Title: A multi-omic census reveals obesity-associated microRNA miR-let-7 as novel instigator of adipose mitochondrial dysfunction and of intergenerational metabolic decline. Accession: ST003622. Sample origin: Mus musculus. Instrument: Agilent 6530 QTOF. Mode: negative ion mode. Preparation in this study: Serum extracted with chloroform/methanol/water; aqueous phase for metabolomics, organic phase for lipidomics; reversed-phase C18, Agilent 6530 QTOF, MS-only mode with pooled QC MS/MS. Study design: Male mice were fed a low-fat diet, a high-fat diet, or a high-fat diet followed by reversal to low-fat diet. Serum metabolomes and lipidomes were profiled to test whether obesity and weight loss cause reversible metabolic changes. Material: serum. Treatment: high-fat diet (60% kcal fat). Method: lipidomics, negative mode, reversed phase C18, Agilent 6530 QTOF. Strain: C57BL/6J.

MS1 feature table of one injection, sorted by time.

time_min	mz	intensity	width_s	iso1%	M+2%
3.02	893.679	2.3e3	4	69	-
3.02	517.219	2.3e3	4	-	-
3.02	609.444	2.2e3	3	-	-
3.02	689.470	2.1e3	3	-	-
3.02	596.368	2.1e3	4	-	-
3.02	449.252	2.0e3	5	-	-
3.02	479.257	2.0e3	4	-	-
3.02	253.034	1.7e3	18	-	-
3.02	975.681	1.7e3	4	72	-
3.02	937.458	1.5e3	5	58	-
3.02	1051.668	1.4e3	4	63	-
3.02	735.468	1.4e3	8	-	-
3.02	823.234	1.4e3	7	-	-
3.02	771.473	1.4e3	3	51	-
3.02	359.000	1.3e3	20	-	-
3.02	1057.683	1.3e3	3	67	-
3.02	477.199	1.3e3	3	-	-
3.02	969.665	1.3e3	3	70	-
3.02	713.439	1.2e3	6	-	-
3.02	610.430	1.2e3	3	-	-
3.02	887.666	1.2e3	3	-	-
3.02	375.186	1.2e3	10	-	-
3.02	315.191	1.1e3	4	-	-
3.02	631.432	1.1e3	4	-	-
3.02	378.101	1.1e3	4	-	-
3.03	493.257	2.8e3	4	41	-
3.03	578.232	2.1e3	6	-	-
3.03	741.235	2.1e3	7	36	-
3.03	277.188	2.0e3	21	-	-
3.03	487.231	1.7e3	5	-	-
3.03	179.059	1.6e3	31	-	-
3.03	223.145	1.4e3	5	-	-
3.03	1019.458	1.3e3	4	56	-
3.03	555.221	1.1e3	5	-	-
3.04	747.253	1.7e3	7	-	-
3.04	531.256	1.4e3	6	-	-
3.04	283.038	1.4e3	10	-	-
3.05	276.995	3.1e3	164	-	-
3.05	224.028	2.6e3	50	-	-
3.05	641.421	2.4e3	6	-	-
3.05	397.251	2.3e3	2	-	-
3.05	660.238	1.5e3	5	-	-
3.05	294.182	1.2e3	47	-	-
3.06	583.467	1.3e3	3	-	-
3.06	792.864	1.2e3	4	-	-
3.06	341.270	1.1e3	12	-	-
3.06	805.988	1.8e3	102	-	-
3.06	736.512	1.6e3	5	-	-
3.06	665.473	1.3e3	2	-	-
3.06	300.015	1.2e3	7	-	-
3.07	319.235	1.2e3	24	-	-
3.07	642.422	1.1e3	10	-	-
3.07	203.034	1.1e3	9	-	-
3.08	469.260	2.5e3	5	38	-
3.08	401.134	1.6e3	3	-	-
3.08	551.251	1.2e3	6	-	-
3.08	642.411	1.2e3	6	-	-
3.09	509.332	2.6e3	6	45	-
3.09	284.269	1.3e3	17	-	-
3.10	417.321	3.0e3	12	32	-
3.10	113.074	2.7e3	12	-	-
3.10	242.180	1.6e3	4	-	-
3.10	819.523	1.1e3	5	-	-
3.11	291.011	1.8e3	24	-	-
3.11	233.031	1.4e3	9	-	-
3.11	130.946	2.3e3	6	-	-
3.11	221.007	1.4e3	9	-	-
3.12	499.176	2.9e3	5	25	-
3.12	588.430	2.4e3	7	43	-
3.12	239.099	2.2e3	10	-	-
3.12	759.495	1.5e3	6	58	-
3.12	619.393	1.2e3	7	-	-
3.13	762.533	2.5e3	4	52	-
3.13	551.034	2.0e3	10	-	-
3.14	195.084	1.3e3	6	-	-
3.14	539.002	1.2e3	9	-	-
3.14	325.187	1.1e3	11	-	-
3.16	225.008	1.7e3	7	-	-
3.16	633.035	1.2e3	7	-	-
3.16	493.258	1.6e3	5	-	-
3.16	300.011	1.1e3	8	-	-
3.17	403.123	1.1e3	31	-	-
3.18	633.481	1.4e3	5	-	-
3.18	197.053	1.3e3	3	-	-
3.18	723.468	1.1e3	6	-	-
3.19	641.466	1.9e3	5	57	-
3.19	441.259	1.7e3	4	-	-
3.19	691.451	1.3e3	2	-	-
3.19	350.241	1.2e3	7	-	-
3.19	679.230	1.2e3	7	-	-
3.19	634.485	1.1e3	2	-	-
3.20	377.239	2.7e3	6	42	-
3.20	543.237	2.2e3	6	40	-
3.20	341.205	1.9e3	6	-	-
3.20	989.486	1.7e3	5	-	-
3.20	995.502	1.5e3	6	-	-
3.20	430.159	1.4e3	71	-	-
3.20	341.264	1.2e3	9	-	-
3.21	622.382	3.3e3	5	-	-
3.21	780.543	2.6e3	5	58	-
3.21	116.974	2.5e3	126	-	-
3.21	1129.716	2.3e3	4	64	33
3.21	1202.248	2.3e3	5	54	-
3.21	683.462	2.0e3	4	55	-
3.21	581.233	1.9e3	6	38	-
3.21	601.459	1.6e3	3	58	-
3.21	1071.487	1.3e3	6	-	-
3.21	775.496	1.2e3	7	-	-
3.21	423.271	3.2e3	6	37	-
3.21	475.267	3.0e3	7	32	-
3.21	341.113	2.9e3	59	-	-
3.21	1047.710	2.3e3	4	64	32
3.21	505.271	2.1e3	6	-	-
3.21	623.378	2.1e3	5	36	-
3.21	965.709	2.1e3	4	71	33
3.21	1135.732	2.1e3	4	56	-
3.21	559.471	1.8e3	6	51	-
3.21	513.248	1.7e3	7	-	-
3.21	557.270	1.6e3	7	-	-
3.21	503.218	1.4e3	6	-	-
3.21	692.267	1.4e3	7	-	-
3.21	609.478	1.3e3	5	51	-
3.21	625.240	1.2e3	6	-	-
3.21	1193.958	1.2e3	3	-	-
3.21	345.263	1.2e3	7	-	-
3.21	735.473	1.1e3	4	-	-
3.22	913.498	3.4e3	5	53	-
3.22	422.133	1.8e3	3	-	-
3.22	217.122	1.5e3	3	-	-
3.22	639.272	1.2e3	7	-	-
3.22	990.484	1.1e3	5	-	-
3.23	387.256	2.9e3	6	-	-
3.23	431.241	2.7e3	6	27	-
3.24	767.251	2.1e3	9	48	-
3.24	461.362	1.7e3	5	-	-
3.24	585.218	1.4e3	5	-	-
3.24	849.253	1.3e3	9	-	-
3.24	773.478	1.1e3	5	-	-
3.25	691.264	3.3e3	8	-	-
3.25	101.007	1.6e3	5	-	-
3.25	375.182	1.3e3	16	-	-
3.25	280.984	1.1e3	5	-	-
3.26	647.417	2.2e3	6	48	-
3.26	597.384	1.8e3	5	-	-
3.26	773.267	1.7e3	8	45	-
3.26	715.476	1.6e3	10	61	45
3.26	791.495	1.3e3	11	-	-
3.27	516.387	1.2e3	4	-	-
3.29	203.031	1.1e3	11	-	-
3.30	446.204	3.1e3	7	-	-
3.30	634.472	1.5e3	6	65	-
3.30	325.184	1.1e3	4	-	-
3.30	376.104	2.1e3	48	-	-
3.30	846.553	2.1e3	5	59	33
3.30	977.513	1.4e3	6	44	-
3.30	195.089	1.2e3	6	-	-
3.30	472.365	1.1e3	3	-	-
3.31	423.153	1.5e3	9	-	-
3.31	437.275	1.1e3	4	-	-
3.31	283.041	1.1e3	6	-	-
3.32	239.099	2.3e3	12	-	-
3.32	544.386	2.2e3	5	40	-
3.33	113.074	2.9e3	8	-	-
3.33	976.509	2.5e3	7	-	-
3.33	233.030	1.5e3	8	-	-
3.33	283.037	1.5e3	20	-	-
3.34	731.475	1.5e3	6	50	-
3.35	224.029	2.7e3	5	-	-
3.35	495.369	2.3e3	5	-	-
3.35	572.437	2.2e3	9	-	-
3.35	217.126	1.7e3	8	-	-
3.36	607.422	2.8e3	5	41	-
3.36	495.272	2.3e3	5	-	-
3.36	373.018	1.3e3	4	-	-
3.37	747.469	1.3e3	10	-	-
3.37	219.010	1.1e3	11	-	-
3.38	671.451	2.1e3	5	-	-
3.38	130.947	1.9e3	27	-	-
3.38	254.224	1.7e3	25	-	-
3.38	433.257	1.5e3	7	38	-
3.38	335.035	1.2e3	7	-	-
3.39	277.188	1.8e3	21	-	-
3.39	672.450	1.6e3	7	44	-
3.42	638.440	2.9e3	7	41	-
3.43	591.436	3.3e3	4	44	-
3.43	195.083	1.4e3	5	-	-
3.43	381.232	1.2e3	8	-	-
3.44	471.273	2.7e3	5	-	-
3.44	952.510	1.1e3	5	74	-
3.44	553.277	1.1e3	5	-	-
3.45	335.222	1.4e3	17	-	-
3.45	686.465	1.2e3	6	-	-
3.45	101.005	2.0e3	48	-	-
3.45	181.072	1.4e3	15	-	-
3.45	160.977	1.2e3	14	-	-
3.46	225.010	2.0e3	8	-	-
3.46	422.142	1.6e3	32	-	-
3.46	423.147	1.4e3	16	-	-
3.46	358.997	1.4e3	6	-	-
3.47	1024.502	1.3e3	6	-	-
